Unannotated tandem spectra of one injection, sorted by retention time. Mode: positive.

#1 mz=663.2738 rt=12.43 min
#Product m/z	RA
663.2767	999
658.9822	20
605.2643	36
604.4446	20
604.2658	135
603.2583	309
602.6957	20
601.2524	19
585.4301	22
557.3026	25
476.1356	54
475.1424	114
301.0725	67
283.1990	20

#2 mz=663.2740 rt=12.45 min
#Product m/z	RA
663.2782	999
661.2535	9
646.5012	9
646.2436	13
645.2659	10
605.2533	40
604.2612	99
603.2567	269
602.6530	9
601.2775	15
586.2773	9
585.2543	20
547.2039	10
476.1444	49
475.1388	140
473.1270	9
414.7133	13
301.0788	23

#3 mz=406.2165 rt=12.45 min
#Product m/z	RA
389.1950	153
371.1861	154
329.1793	249
311.1634	472
293.1532	205
284.1845	141
283.1718	631
265.1612	385
256.1757	183
255.1759	432
227.1035	321
217.0836	129
213.1198	218
203.1035	269
201.0908	189
199.0705	231
190.0944	123
189.0918	999
175.0773	146
161.0948	117
95.0842	196
81.0695	961

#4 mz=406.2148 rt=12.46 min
#Product m/z	RA
371.1856	146
329.1749	184
312.1775	86
311.1651	462
293.1538	134
284.1694	112
283.1710	364
266.1632	113
265.1573	269
256.1752	90
255.1726	287
227.1209	95
215.1004	143
213.0913	105
203.1053	210
201.0935	109
199.1089	103
189.0900	999
171.0799	141
161.0987	153
95.0894	149
81.0697	610

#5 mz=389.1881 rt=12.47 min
#Product m/z	RA
311.1629	207
293.1525	108
283.1712	208
265.1535	230
255.1738	150
227.1052	190
215.1026	112
213.1271	99
203.1041	90
201.0888	101
199.1120	118
199.0806	93
190.0914	143
189.0906	999
187.0725	146
173.0930	105
171.0812	146
161.0972	178
159.0777	85
95.0854	133
81.0701	726
79.0533	82

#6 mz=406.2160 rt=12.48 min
#Product m/z	RA
371.1840	145
329.1820	167
312.1662	137
311.1615	610
293.1515	193
284.1752	202
283.1678	571
265.1620	318
256.1804	136
255.1741	403
227.1048	193
215.1028	133
213.1333	134
213.0909	147
203.1081	247
201.0898	150
199.1094	178
190.0941	184
189.0916	999
161.1049	153
95.0855	189
81.0691	902

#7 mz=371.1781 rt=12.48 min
#Product m/z	RA
311.1709	112
265.1595	212
255.1713	266
231.0653	134
227.1117	247
213.1306	141
201.0955	126
199.1104	365
190.0969	179
189.0902	999
185.0926	253
173.0956	177
171.0802	281
161.0966	743
159.0796	126
157.0643	155
147.0792	231
95.0867	237
95.0495	234
81.0690	934
79.0546	116
67.0546	105

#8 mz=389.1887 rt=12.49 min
#Product m/z	RA
329.1751	59
311.1638	132
293.1509	73
283.1663	158
265.1587	129
255.1785	171
241.1192	66
227.1074	148
213.0955	70
203.1070	84
201.0913	61
199.1095	148
199.0776	65
190.0935	90
189.0899	999
187.1085	71
175.0745	69
171.0800	84
161.0962	208
159.0784	79
95.0852	66
81.0700	485

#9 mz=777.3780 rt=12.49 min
#Product m/z	RA
407.1939	35
401.1758	27
391.1954	50
390.2009	189
389.1949	910
373.1893	55
372.1912	198
371.1847	999
330.1661	33
329.1715	90
312.1505	40
311.1670	82
283.1650	44
273.1522	29
255.1721	45
230.1259	25
189.0907	32

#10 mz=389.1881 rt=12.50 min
#Product m/z	RA
311.1636	164
283.1676	285
265.1552	206
255.1701	175
229.1192	76
227.1067	205
215.1037	101
213.0958	97
209.0968	87
203.1091	142
201.0898	92
199.1075	155
199.0766	73
190.0980	128
189.0904	999
185.0977	116
171.0790	86
161.0954	204
159.0822	89
157.0663	70
95.0841	87
81.0693	580

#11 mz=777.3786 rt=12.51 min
#Product m/z	RA
685.5887	48
390.2034	307
389.1936	985
388.1595	45
373.1707	65
372.1885	271
371.3010	62
371.1856	999
344.1868	58
330.1763	60
329.1682	49
312.1732	81
311.1671	242
283.1719	146
255.1675	81

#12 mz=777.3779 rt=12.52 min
#Product m/z	RA
390.1870	150
389.1947	910
372.2337	91
372.1860	159
371.1870	999
329.1724	122
314.2207	56
312.1668	48
311.1666	88
283.1669	107
273.1166	42

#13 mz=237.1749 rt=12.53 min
#Product m/z	RA
219.2093	60
219.1738	125
175.1514	100
163.1074	66
161.1292	63
157.1014	79
149.0951	297
135.0997	53
134.1031	57
133.1408	59
133.0990	460
132.0913	76
131.0804	72
121.0986	71
119.0839	286
107.0815	178
105.0667	89
95.0872	78
93.0692	85
92.0592	100
91.0537	999
87.0808	82

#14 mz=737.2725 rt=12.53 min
#Product m/z	RA
735.6229	754
719.2939	999
678.2680	754
677.2785	980
657.2004	867
473.1403	594
433.2270	490
389.2199	528
371.1884	575
289.1532	471

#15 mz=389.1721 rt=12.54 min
#Product m/z	RA
311.1660	268
293.1500	93
283.1718	163
273.1046	163
265.1602	306
255.1000	308
241.1129	95
233.1113	103
227.1105	288
213.1223	206
213.0813	142
203.1048	205
199.1084	289
190.0925	275
189.0911	999
175.0988	94
173.0930	186
161.0993	307
157.0638	117
95.0814	161
81.0693	709
79.0543	184

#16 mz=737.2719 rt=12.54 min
#Product m/z	RA
737.2730	999
730.1155	29
720.2477	82
719.3876	29
719.2679	88
679.3242	26
679.2652	38
678.2452	31
677.2725	84
672.3411	29
659.2587	44
549.1384	39
531.1221	51
529.2590	24
439.2270	29
389.2144	25
331.0778	25
151.0331	26

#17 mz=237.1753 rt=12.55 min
#Product m/z	RA
201.1586	73
163.1212	59
161.1327	175
159.1147	74
149.0959	338
135.1181	65
133.1025	309
132.0927	76
131.0904	129
121.1023	117
119.0857	207
109.1007	115
107.0798	64
105.0710	166
93.0703	129
92.0561	123
91.0550	999
81.0685	92
79.0540	89
69.0710	85
67.0532	79
65.0364	63

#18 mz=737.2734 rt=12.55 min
#Product m/z	RA
737.2792	999
721.1763	13
720.4982	14
720.2842	37
719.3239	49
719.2657	97
678.2858	15
677.3790	13
677.2579	71
660.2468	16
659.2687	32
637.8713	13
550.1072	14
549.1569	27
532.1316	28
531.1199	36
389.1919	18
373.2596	16
367.1871	14
363.1398	12
151.0360	27
125.0947	17

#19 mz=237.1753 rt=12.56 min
#Product m/z	RA
219.1743	93
202.1627	61
201.1641	79
177.1592	57
163.1103	57
161.1262	63
159.1152	84
149.0968	147
135.1160	53
133.1020	281
121.1014	88
119.0841	195
109.0955	58
105.0708	75
95.0476	58
93.0699	190
92.0556	157
91.0549	999
87.0794	87
82.0779	92
81.0684	57
59.0493	60

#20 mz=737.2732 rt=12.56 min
#Product m/z	RA
737.2805	999
735.3636	9
721.2780	14
720.2610	24
719.2772	116
702.2744	10
701.3113	9
678.2622	21
677.2640	67
675.1934	9
660.2378	15
659.2350	38
634.2463	12
615.2569	8
549.1337	27
531.1236	31
519.3011	10
517.0969	12
391.2087	10
331.0871	18
317.2336	9
151.0325	11

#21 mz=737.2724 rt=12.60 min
#Product m/z	RA
737.2804	999
735.3773	9
735.2617	10
721.2852	14
720.3566	13
720.2623	31
719.5330	10
719.2670	97
678.2639	21
677.4139	13
677.2433	42
660.2493	9
659.3405	10
659.2426	44
641.2454	9
549.1631	15
532.1907	10
532.1236	14
531.1224	35
331.0798	26
295.1855	9
151.0382	27

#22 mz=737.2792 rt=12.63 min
#Product m/z	RA
737.2784	999
720.2584	52
719.2706	115
679.2827	22
678.2717	38
677.2589	68
660.2266	13
659.3748	13
659.2825	46
650.3085	12
642.5550	13
642.2214	11
634.2391	11
615.2437	11
550.1385	12
549.1839	15
549.1310	24
532.1530	19
531.1185	42
389.1871	10
163.0485	15
151.0366	26

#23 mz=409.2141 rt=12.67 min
#Product m/z	RA
332.1952	128
331.1892	885
314.1833	304
313.1799	978
275.1287	86
257.1132	189
247.0939	73
243.1075	86
235.0969	84
229.0856	113
222.0883	122
221.0816	999
217.0883	72
207.0635	164
205.0886	87
204.0691	133
203.0690	618
201.0556	86
189.0548	77
109.1022	80
95.0851	135
69.0691	61

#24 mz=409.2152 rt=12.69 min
#Product m/z	RA
332.1938	165
331.1895	883
314.1841	179
313.1794	889
287.1995	87
257.1180	148
247.0947	75
243.1013	91
235.0952	63
229.0884	95
222.0839	134
221.0810	999
219.0653	68
217.0863	72
207.0656	187
205.0827	81
204.0748	78
203.0695	652
201.0528	93
189.0524	123
109.1004	70
69.0699	64

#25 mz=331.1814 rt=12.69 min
#Product m/z	RA
314.1813	215
313.1787	999
285.1874	115
257.1125	97
231.1023	112
230.0939	86
229.0856	245
221.0822	314
217.0925	116
215.0739	110
207.0676	169
205.0803	95
204.0737	116
203.0680	695
201.0535	148
193.0563	86
189.0535	412
177.0584	90
163.0398	116
159.0811	178
109.0998	138
69.0685	164

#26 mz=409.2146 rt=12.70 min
#Product m/z	RA
373.2029	51
332.1916	161
331.1901	885
314.1842	179
313.1794	910
287.1998	79
257.1169	155
247.0938	61
243.1009	82
235.0976	69
229.0842	76
222.0831	105
221.0805	999
219.0631	53
207.0628	161
205.0825	50
204.0735	70
203.0702	548
201.0545	55
189.0556	91
109.0995	54
69.0699	52

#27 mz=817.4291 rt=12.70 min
#Product m/z	RA
411.2294	34
410.2267	220
409.2210	926
393.2182	51
392.2133	243
391.2103	999
374.2039	48
373.1997	204
350.2031	99
349.2000	441
332.1924	107
331.1901	532
313.1790	62
222.0818	34
221.0812	169
207.0664	24

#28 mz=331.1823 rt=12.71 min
#Product m/z	RA
314.1856	230
313.1786	999
285.1814	61
257.1163	84
255.1307	70
243.1126	64
231.1062	133
229.0858	196
221.0812	234
215.1101	74
215.0703	114
207.0678	73
205.0805	109
204.0798	57
203.0708	557
201.0572	140
190.0534	53
189.0536	316
177.0854	55
173.0587	59
163.0400	61
69.0704	91

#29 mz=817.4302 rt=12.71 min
#Product m/z	RA
411.2277	38
410.2266	242
409.2213	967
393.2171	38
392.2156	228
391.2111	999
374.2027	55
373.2006	209
350.2062	82
349.2001	447
332.1935	116
331.1895	581
313.1801	56
222.0851	23
221.0806	151

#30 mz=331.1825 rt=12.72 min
#Product m/z	RA
314.1805	212
313.1790	999
285.1855	71
257.1164	170
243.1027	152
231.1359	83
231.0991	89
229.0867	208
222.0866	73
221.0845	287
217.0930	95
215.1021	77
215.0718	96
207.0678	90
205.0870	89
204.0762	88
203.0711	721
201.0846	72
201.0540	140
189.0541	330
109.1024	84
69.0687	102

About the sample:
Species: Eremophila scaberula
Acquired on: micrOTOF-Q II
Phylogenetic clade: h14
Material: leaf extract
Setting: southwestern temperate
Study: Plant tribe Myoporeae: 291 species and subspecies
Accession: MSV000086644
